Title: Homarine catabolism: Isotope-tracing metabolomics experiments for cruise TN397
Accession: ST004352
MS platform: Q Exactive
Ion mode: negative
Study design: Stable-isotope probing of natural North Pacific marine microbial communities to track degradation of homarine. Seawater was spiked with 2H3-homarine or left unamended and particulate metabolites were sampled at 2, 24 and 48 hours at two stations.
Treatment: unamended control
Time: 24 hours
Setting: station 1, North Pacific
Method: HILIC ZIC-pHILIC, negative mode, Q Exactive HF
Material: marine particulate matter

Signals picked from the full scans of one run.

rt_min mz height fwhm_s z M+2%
5.55 114.0550 4.4e4 14 - -
5.58 112.0142 4.7e4 11 - -
5.60 117.0197 1.5e5 12 - -
5.60 129.0548 7.2e4 15 - -
5.60 158.0351 6.2e4 8 - -
5.60 159.0303 5.9e4 23 - -
5.60 66.0165 5.0e4 8 - -
5.61 108.0444 7.3e4 13 - -
5.61 137.0539 4.3e4 13 - -
5.63 98.9657 2.9e5 12 - -
5.64 119.0604 2.0e5 47 - -
5.64 213.0891 1.2e5 24 - -
5.64 228.0889 8.2e4 16 - -
5.64 169.0513 8.1e4 13 - -
5.64 238.1277 8.1e4 26 - -
5.64 61.0049 6.9e4 11 - -
5.64 176.0935 6.7e4 9 - -
5.64 237.0891 4.9e4 23 - -
5.66 89.0133 2.4e5 24 - -
5.66 147.0303 9.1e4 26 - -
5.66 93.0276 8.8e4 14 - -
5.66 200.0573 5.5e4 38 - -
5.69 207.0659 6.4e4 5 - -
5.70 131.0434 6.1e4 30 - -
5.72 61.0271 1.0e5 47 - -
5.72 126.0298 5.8e4 5 - -
5.72 123.0302 5.2e4 8 - -
5.73 154.9465 5.6e4 19 - -
5.75 132.0194 4.3e4 10 - -
5.76 308.0481 4.9e4 5 - -
5.79 115.0057 6.3e4 27 - -
5.79 123.9654 4.2e4 16 - -
5.82 61.0175 4.0e5 5 - -
5.84 157.0113 7.1e4 21 - -
5.84 94.0368 6.9e4 5 - -
5.86 336.3276 7.0e4 25 - -
5.86 93.0193 5.6e4 9 - -
5.86 164.0569 4.7e4 7 - -
5.86 82.0480 4.2e4 6 - -
5.87 226.9155 4.6e4 16 - -
